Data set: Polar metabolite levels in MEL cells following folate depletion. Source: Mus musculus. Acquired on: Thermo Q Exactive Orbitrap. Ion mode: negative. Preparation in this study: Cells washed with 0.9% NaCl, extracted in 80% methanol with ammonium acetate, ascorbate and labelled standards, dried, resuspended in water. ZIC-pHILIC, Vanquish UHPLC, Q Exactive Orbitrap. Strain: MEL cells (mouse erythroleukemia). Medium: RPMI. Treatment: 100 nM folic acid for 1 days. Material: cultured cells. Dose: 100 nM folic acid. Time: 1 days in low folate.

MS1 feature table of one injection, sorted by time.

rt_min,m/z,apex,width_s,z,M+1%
1.81,281.143,1.3e5,9,-,-
1.81,619.292,1.2e5,19,-,-
1.81,313.239,1.0e5,16,-,-
1.81,341.181,9.6e4,10,-,-
1.81,220.147,9.4e4,10,-,-
1.81,207.140,7.8e4,19,-,-
1.81,361.297,7.8e4,17,-,-
1.81,301.276,7.3e4,9,-,-
1.81,480.240,6.4e4,9,-,-
1.81,243.197,6.3e4,11,-,-
1.81,137.025,5.9e4,11,-,-
1.83,271.228,4.3e5,13,1,17
1.83,309.173,4.3e5,20,1,18
1.83,223.029,3.8e5,13,-,-
1.83,221.155,3.3e5,17,1,14
1.83,467.280,2.9e5,17,1,22
1.83,299.203,2.6e5,10,-,-
1.83,236.106,2.4e5,13,-,-
1.83,522.285,2.4e5,16,-,-
1.83,213.187,1.8e5,14,-,-
1.83,481.247,1.7e5,24,-,-
1.83,225.187,1.4e5,16,-,-
1.83,494.255,1.1e5,21,-,-
1.83,341.162,1.1e5,10,-,-
1.83,233.155,1.0e5,23,-,-
1.83,255.070,9.7e4,6,-,-
1.83,223.135,9.2e4,20,-,-
1.83,315.255,7.9e4,10,-,-
1.83,468.240,7.7e4,23,-,-
1.83,526.259,7.4e4,11,-,-
1.83,285.244,6.9e4,9,-,-
1.83,94.984,6.3e4,6,-,-
1.83,311.151,6.2e4,24,-,-
1.83,323.151,6.0e4,10,-,-
1.83,114.056,4.8e4,10,-,-
1.86,496.270,4.0e5,17,1,32
1.86,163.062,3.4e5,10,-,-
1.86,478.295,3.3e5,19,1,29
1.86,423.290,1.8e5,20,-,-
1.86,168.990,1.6e5,6,-,-
1.86,236.097,1.4e5,9,-,-
1.86,195.139,1.3e5,7,-,-
1.86,621.308,1.3e5,14,-,-
1.86,235.171,1.1e5,14,-,-
1.86,295.156,9.2e4,37,-,-
1.86,304.066,8.7e4,6,-,-
1.86,311.224,8.1e4,17,-,-
1.86,212.980,7.7e4,6,-,-
1.86,595.291,7.0e4,10,-,-
1.86,281.152,6.4e4,37,-,-
1.86,335.224,5.9e4,9,-,-
1.86,377.235,5.8e4,7,-,-
1.86,478.259,5.4e4,10,-,-
1.88,584.360,4.8e5,22,1,32
1.88,219.176,4.7e5,21,-,-
1.88,568.365,2.3e5,19,1,28
1.88,193.091,2.2e5,7,-,-
1.88,288.128,2.1e5,9,-,-
1.88,211.135,2.0e5,14,-,-
1.88,331.143,1.6e5,14,-,-
1.88,464.316,1.5e5,22,-,-
1.88,244.138,1.4e5,9,-,-
1.88,469.248,1.3e5,22,-,-
1.88,325.168,1.3e5,14,-,-
1.88,285.208,1.0e5,26,-,-
1.88,229.055,1.0e5,6,-,-
1.88,570.380,9.4e4,17,-,-
1.88,396.262,9.0e4,14,-,-
1.88,353.235,8.4e4,10,-,-
1.88,569.276,7.1e4,17,-,-
1.88,285.135,7.1e4,17,-,-
1.88,132.930,6.5e4,27,-,-
1.88,506.290,6.4e4,16,-,-
1.88,403.235,6.3e4,6,-,-
1.88,273.135,6.2e4,24,-,-
1.88,483.765,5.6e4,11,-,-
1.88,255.161,5.6e4,13,-,-
1.88,197.119,5.6e4,6,-,-
1.88,500.280,5.4e4,11,-,-
1.88,457.750,5.0e4,11,-,-
1.88,119.035,4.3e4,9,-,-
1.90,409.238,3.6e5,19,1,28
1.90,571.292,3.4e5,19,1,34
1.90,226.182,2.2e5,23,-,-
1.90,470.256,1.7e5,27,2,57
1.90,580.328,1.2e5,16,-,-
1.90,421.274,8.6e4,19,-,-
1.90,187.134,8.0e4,11,-,-
1.90,267.161,7.6e4,9,-,-
1.90,197.155,5.8e4,9,-,-
1.90,292.193,5.6e4,26,-,-
1.90,261.150,4.5e4,13,-,-
1.90,628.330,4.5e4,13,-,-
1.93,253.145,3.1e5,11,1,22
1.93,436.285,2.2e5,19,1,23
1.93,456.240,1.2e5,20,2,54
1.93,481.750,1.1e5,24,-,-
1.93,268.192,1.1e5,9,-,-
1.93,437.269,9.0e4,20,-,-
1.93,462.300,8.3e4,14,-,-
1.93,209.155,7.7e4,13,-,-
1.93,213.150,7.7e4,23,-,-
1.93,471.263,7.2e4,19,-,-
1.93,192.083,5.5e4,7,-,-
1.93,241.182,5.0e4,11,-,-
1.95,329.192,4.7e5,10,1,18
1.95,395.258,3.7e5,16,-,-
1.95,435.253,2.4e5,20,-,-
1.95,270.208,2.3e5,9,-,-
1.95,209.095,1.6e5,7,-,-
1.95,480.312,1.3e5,20,-,-
1.95,407.222,1.0e5,17,-,-
1.95,313.130,9.1e4,17,-,-
1.95,604.328,8.9e4,16,-,-
1.95,260.133,8.4e4,7,-,-
1.95,457.249,8.0e4,23,-,-
1.95,220.179,7.1e4,19,-,-
1.95,212.166,6.9e4,22,-,-
1.95,347.245,6.6e4,13,-,-
1.95,333.199,6.3e4,7,-,-
1.95,287.223,6.1e4,10,-,-
1.95,299.187,4.3e4,7,-,-
1.98,228.197,4.3e5,11,1,13
1.98,554.313,4.2e5,17,1,31
1.98,452.280,3.8e5,17,1,21
1.98,149.010,3.3e5,9,-,-
1.98,528.295,2.8e5,13,1,28
1.98,163.113,1.7e5,19,-,-
1.98,281.060,1.5e5,13,-,-
1.98,155.108,1.2e5,19,-,-
1.98,258.118,1.2e5,11,-,-
1.98,149.098,1.1e5,10,-,-
1.98,236.079,1.1e5,13,-,-
1.98,540.332,1.1e5,16,-,-
1.98,315.176,1.0e5,9,-,-
1.98,249.033,9.5e4,6,-,-
1.98,274.125,9.5e4,7,-,-
1.98,153.092,9.3e4,22,-,-
1.98,257.140,6.4e4,24,-,-
1.98,570.344,6.3e4,13,-,-
1.98,699.501,6.2e4,19,-,-
1.98,958.525,5.9e4,16,-,-
1.98,568.329,5.7e4,9,-,-
2.00,177.093,1.2e5,10,-,-
2.00,329.234,1.2e5,14,-,-
2.00,199.134,9.4e4,21,-,-
2.00,438.301,9.2e4,16,-,-
2.00,183.140,8.3e4,11,-,-
2.00,381.206,7.8e4,19,-,-
2.00,483.262,7.3e4,17,-,-
2.00,469.296,7.2e4,14,-,-
2.00,201.023,7.1e4,6,-,-
2.00,230.997,7.0e4,6,-,-
2.00,225.150,6.7e4,27,-,-
2.00,215.129,5.1e4,23,-,-
2.02,221.082,4.3e5,9,-,-
2.02,202.091,3.1e5,7,-,-
2.02,173.119,1.7e5,19,-,-
2.02,201.114,1.1e5,11,-,-
2.02,319.214,1.0e5,9,-,-
2.02,227.039,7.4e4,6,-,-
2.02,248.990,6.9e4,7,-,-
2.02,867.566,4.7e4,10,-,-
2.05,240.161,4.0e5,11,1,13
2.05,128.036,3.7e5,142,-,-
2.05,214.182,1.4e5,10,-,-
2.05,178.067,1.2e5,9,-,-
2.05,199.044,9.6e4,6,-,-
2.05,238.109,9.3e4,36,-,-
2.05,227.130,7.3e4,26,-,-
2.05,156.067,6.5e4,171,-,-
2.07,283.192,3.7e5,13,1,19
2.07,239.093,3.1e5,10,-,-
2.07,141.093,2.6e5,10,-,-
2.07,169.124,1.9e5,12,-,-
2.07,89.043,1.9e5,9,-,-
2.07,341.282,1.0e5,12,-,-
2.07,343.214,6.3e4,9,-,-
2.09,291.182,2.8e5,9,-,-
2.09,425.233,1.1e5,13,-,-
2.09,139.077,1.0e5,10,-,-
2.09,303.139,9.9e4,6,-,-
2.09,83.014,9.5e4,12,-,-
2.09,256.102,9.3e4,12,-,-
2.09,258.172,7.1e4,10,-,-
2.09,163.077,6.6e4,14,-,-
2.09,145.124,6.1e4,9,-,-
2.09,500.264,4.9e4,6,-,-
2.09,301.203,4.1e4,17,-,-
2.09,99.020,4.0e4,10,-,-
2.09,369.222,3.9e4,7,-,-
2.12,151.113,4.8e5,9,-,-
2.12,185.119,1.3e5,22,-,-
2.12,277.157,1.0e5,10,-,-
2.12,188.076,9.6e4,6,-,-
2.12,298.276,9.0e4,14,-,-
2.12,142.100,7.8e4,6,-,-
2.12,167.108,7.2e4,24,-,-
2.12,185.098,6.8e4,6,-,-
2.12,258.030,5.0e4,9,-,-
2.12,514.286,3.7e4,6,-,-
2.14,524.245,1.1e5,9,-,-
2.14,269.176,8.8e4,13,-,-
2.14,213.114,6.9e4,20,-,-
2.14,148.953,6.9e4,13,-,-
2.14,159.085,6.8e4,6,-,-
2.14,113.061,6.5e4,36,-,-
2.14,170.119,5.7e4,22,-,-
2.14,165.093,5.0e4,26,-,-
2.14,181.087,3.5e4,20,-,-
2.17,243.172,4.8e5,7,-,-
2.17,171.103,3.9e5,14,-,-
2.17,431.231,3.5e5,6,-,-
2.17,279.082,3.1e5,6,-,-
2.17,360.241,1.0e5,7,-,-
2.17,285.127,1.0e5,6,-,-
2.17,192.043,8.7e4,7,-,-
2.17,229.109,7.6e4,9,-,-
2.17,339.140,7.1e4,10,-,-
2.17,170.029,5.6e4,7,-,-
2.17,959.027,5.2e4,20,-,-
2.17,338.133,4.7e4,7,-,-
2.17,100.041,4.4e4,68,-,-
2.17,834.627,4.2e4,39,-,-
2.17,892.578,3.9e4,17,-,-
2.17,833.579,3.9e4,32,-,-
2.19,216.071,4.7e5,6,-,-
2.19,157.087,4.5e5,7,-,-
2.19,111.045,3.8e5,7,-,-
2.19,127.077,3.3e5,6,-,-
2.19,344.037,3.1e5,7,2,21
2.19,179.036,1.9e5,6,-,-
2.19,183.103,1.7e5,9,-,-
2.19,145.087,1.7e5,7,-,-
2.19,159.103,1.6e5,9,-,-
2.19,301.159,1.5e5,17,-,-
2.19,152.535,1.5e5,13,-,-
2.19,227.093,1.3e5,10,-,-
2.19,315.183,1.2e5,6,-,-
2.19,215.093,1.2e5,7,-,-
2.19,199.098,1.0e5,19,-,-
2.19,376.227,1.0e5,9,-,-
2.19,175.098,1.0e5,4,-,-
2.19,453.236,9.8e4,10,-,-
2.19,243.088,9.0e4,7,-,-
2.19,155.072,8.3e4,71,-,-
2.19,255.161,7.5e4,6,-,-
2.19,514.675,7.0e4,7,-,-
2.19,182.989,6.4e4,16,-,-
2.19,501.667,6.0e4,12,-,-
2.19,197.083,5.7e4,17,-,-
2.19,281.177,4.8e4,15,-,-
2.19,78.959,4.7e4,9,-,-
2.19,341.162,4.6e4,9,-,-
2.19,152.072,4.6e4,9,-,-
2.19,380.259,4.6e4,13,-,-
2.19,245.140,4.0e4,14,-,-
2.19,299.151,4.0e4,12,-,-
2.19,323.151,3.8e4,72,-,-
2.22,241.145,5.6e5,6,-,-
2.22,214.145,2.9e5,6,-,-
2.22,106.041,2.5e5,13,-,-
2.22,236.093,2.0e5,6,-,-
2.22,381.125,2.0e5,6,-,-
2.22,149.061,1.9e5,6,-,-
2.22,229.156,1.6e5,7,-,-
2.22,261.135,1.5e5,4,-,-
2.22,109.041,1.4e5,13,-,-
2.22,372.158,1.2e5,6,-,-
2.22,169.088,1.2e5,28,-,-
2.22,314.173,1.0e5,4,-,-
2.22,135.046,1.0e5,19,-,-
2.22,487.651,1.0e5,6,-,-
2.22,309.103,8.1e4,4,-,-
2.22,306.078,7.3e4,101,-,-
2.22,213.078,7.2e4,16,-,-
2.22,170.083,7.1e4,89,-,-
2.22,201.077,7.0e4,34,-,-
2.22,243.125,6.4e4,10,-,-
2.22,131.060,5.8e4,19,-,-
2.22,313.130,4.6e4,7,-,-
2.22,140.072,3.4e4,9,-,-
2.22,226.109,3.4e4,48,-,-
2.24,194.083,5.0e4,16,-,-
2.24,120.973,4.6e4,75,-,-
2.26,871.662,2.4e4,9,-,-
2.29,129.051,5.1e4,17,-,-
2.29,209.009,4.0e4,15,-,-
2.29,141.056,2.8e4,28,-,-
2.31,823.586,3.5e4,28,-,-
2.31,209.031,3.3e4,73,-,-
2.31,105.056,2.7e4,13,-,-
2.34,93.035,6.9e4,15,-,-
2.34,146.025,4.7e4,39,-,-
2.34,134.895,3.3e4,138,-,-
2.34,244.014,3.0e4,18,-,-
2.36,197.050,2.8e4,7,-,-
2.36,129.063,2.4e4,9,-,-
2.36,874.624,2.3e4,18,-,-
2.39,130.059,5.4e5,19,-,-
2.39,232.925,3.6e5,9,-,-
2.39,310.903,1.2e5,7,-,-
2.39,194.940,1.1e5,9,-,-
2.39,193.109,6.9e4,15,-,-
2.39,144.046,4.2e4,7,-,-
2.39,700.534,3.9e4,53,-,-
2.41,828.581,3.0e4,22,-,-
2.41,795.560,2.9e4,23,-,-
2.41,872.608,2.3e4,12,-,-
2.43,225.161,2.5e4,18,-,-
2.43,482.757,2.4e4,10,-,-
2.46,203.003,1.5e5,10,-,-
2.46,125.901,3.3e4,28,-,-
2.46,72.993,2.4e4,13,-,-
2.48,199.008,1.6e5,18,-,-
2.48,168.031,3.5e4,18,-,-
2.48,166.015,3.1e4,39,-,-
2.48,339.328,2.7e4,38,-,-
2.48,154.051,2.4e4,19,-,-
2.51,137.025,6.7e4,16,-,-
2.53,151.040,2.2e5,12,-,-
2.53,134.007,1.3e5,16,-,-
2.53,114.936,9.6e4,22,-,-
2.53,172.992,9.4e4,9,-,-
2.53,179.012,6.8e4,10,-,-
2.53,245.104,4.9e4,34,-,-
2.53,214.073,3.2e4,6,-,-
2.53,327.192,3.1e4,18,-,-
2.53,78.967,2.5e4,12,-,-
2.56,206.083,7.9e4,31,-,-
2.56,211.062,4.0e4,16,-,-
2.56,200.942,3.1e4,126,-,-
2.58,171.013,4.5e5,15,1,10
2.58,138.020,8.5e4,19,-,-
2.58,164.036,3.8e4,31,-,-
2.58,228.994,2.6e4,28,-,-
2.60,92.022,1.7e5,10,-,-
2.60,74.991,1.3e5,10,-,-
2.60,454.319,7.0e4,47,-,-
2.60,180.034,6.3e4,19,-,-
2.60,247.065,5.1e4,26,-,-
2.60,241.073,4.3e4,20,-,-
2.60,873.677,3.6e4,50,-,-
2.60,892.578,2.9e4,6,-,-
2.60,310.177,2.8e4,32,-,-
2.60,167.072,2.8e4,28,-,-
2.60,126.020,2.6e4,16,-,-
2.60,215.057,2.4e4,15,-,-
2.63,93.002,3.8e4,12,-,-
2.63,958.524,3.5e4,42,-,-
2.63,457.248,2.5e4,12,-,-
2.65,187.062,5.8e4,32,-,-
2.65,118.958,4.7e4,146,-,-
2.65,355.066,4.2e4,18,-,-
2.65,185.112,2.5e4,16,-,-
2.70,202.055,4.6e4,31,-,-
2.70,149.082,3.7e4,15,-,-
2.70,181.088,2.6e4,20,-,-
2.70,281.177,2.5e4,18,-,-
2.73,83.014,5.0e5,10,-,-
2.73,131.072,1.8e5,41,-,-
2.73,159.030,5.5e4,22,-,-
2.73,356.173,5.2e4,64,-,-
2.73,192.067,3.9e4,31,-,-
2.73,128.072,3.8e4,38,-,-
2.73,165.056,3.0e4,18,-,-
2.73,132.868,2.9e4,48,-,-
2.73,297.048,2.8e4,15,-,-
2.73,170.102,2.7e4,12,-,-
2.73,229.072,2.4e4,44,-,-
2.75,96.978,3.8e5,124,-,-
2.75,371.061,3.6e5,18,1,24
2.75,160.044,7.6e4,22,-,-
2.75,181.992,7.2e4,13,-,-
2.75,204.052,3.8e4,20,-,-
2.75,143.916,2.8e4,44,-,-
2.75,795.561,2.5e4,13,-,-
2.77,134.048,4.3e5,19,1,6
2.77,172.098,7.3e4,34,-,-
2.77,227.141,5.7e4,114,-,-
2.77,296.083,5.5e4,18,-,-
2.77,206.013,4.8e4,20,-,-
2.77,113.000,4.0e4,197,-,-
2.77,327.192,3.3e4,79,-,-
2.77,125.900,3.1e4,16,-,-
2.77,173.046,3.0e4,23,-,-
2.77,263.166,2.3e4,23,-,-
2.80,289.094,4.9e4,19,-,-
2.82,72.009,9.6e4,9,-,-
2.82,117.929,5.7e4,169,-,-
2.82,293.152,3.8e4,44,-,-
2.82,86.025,3.4e4,51,-,-
2.85,95.980,5.4e5,105,-,-
2.85,144.031,1.4e5,18,-,-
2.85,220.066,1.1e5,29,-,-
2.85,154.015,3.3e4,50,-,-
2.85,275.169,3.2e4,107,-,-
2.85,185.046,3.2e4,51,-,-
2.85,430.837,3.1e4,15,-,-
2.85,126.020,3.0e4,72,-,-
